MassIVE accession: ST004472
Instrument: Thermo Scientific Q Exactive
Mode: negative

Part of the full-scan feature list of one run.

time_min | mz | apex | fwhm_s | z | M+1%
15.12 | 141.066 | 4.1e5 | 6 | - | -
15.12 | 100.010 | 2.1e5 | 2 | - | -
15.12 | 429.023 | 2.0e5 | 5 | - | -
15.12 | 530.970 | 1.7e5 | 3 | - | -
15.13 | 778.990 | 4.1e5 | 4 | - | -
15.13 | 158.989 | 3.7e5 | 39 | - | -
15.13 | 347.020 | 3.5e5 | 7 | - | -
15.13 | 791.980 | 3.1e5 | 3 | - | -
15.13 | 860.994 | 2.8e5 | 3 | - | -
15.13 | 411.991 | 5.2e5 | 10 | - | -
15.13 | 680.957 | 3.9e5 | 6 | - | -
15.13 | 89.024 | 3.9e5 | 6 | - | -
15.13 | 586.974 | 3.5e5 | 4 | - | -
15.13 | 545.972 | 2.8e5 | 3 | - | -
15.13 | 590.966 | 2.7e5 | 5 | - | -
15.13 | 141.124 | 2.3e5 | 9 | - | -
15.13 | 697.956 | 1.7e5 | 4 | - | -
15.14 | 469.347 | 3.5e5 | 4 | - | -
15.14 | 553.987 | 2.1e5 | 3 | - | -
15.14 | 844.963 | 3.6e5 | 6 | - | -
15.14 | 658.975 | 2.4e5 | 3 | - | -
15.14 | 512.985 | 1.8e5 | 3 | - | -
15.15 | 141.966 | 3.7e5 | 14 | - | -
15.15 | 616.996 | 2.0e5 | 2 | - | -
15.15 | 113.993 | 1.7e5 | 2 | - | -
15.15 | 224.999 | 1.6e5 | 2 | - | -
15.15 | 762.961 | 2.8e5 | 4 | - | -
15.15 | 588.904 | 2.2e5 | 9 | - | -
15.15 | 284.962 | 2.1e5 | 5 | - | -
15.15 | 366.964 | 1.8e5 | 4 | - | -
15.15 | 670.907 | 1.6e5 | 3 | - | -
15.15 | 406.085 | 1.6e5 | 2 | - | -
15.15 | 672.943 | 1.5e5 | 4 | - | -
15.16 | 304.847 | 6.5e5 | 4 | - | -
15.16 | 360.989 | 5.9e5 | 10 | - | -
15.16 | 532.982 | 5.9e5 | 10 | - | -
15.16 | 442.992 | 3.9e5 | 7 | - | -
15.16 | 307.997 | 3.5e5 | 9 | - | -
15.16 | 329.987 | 2.5e5 | 8 | - | -
15.16 | 494.994 | 1.6e5 | 7 | - | -
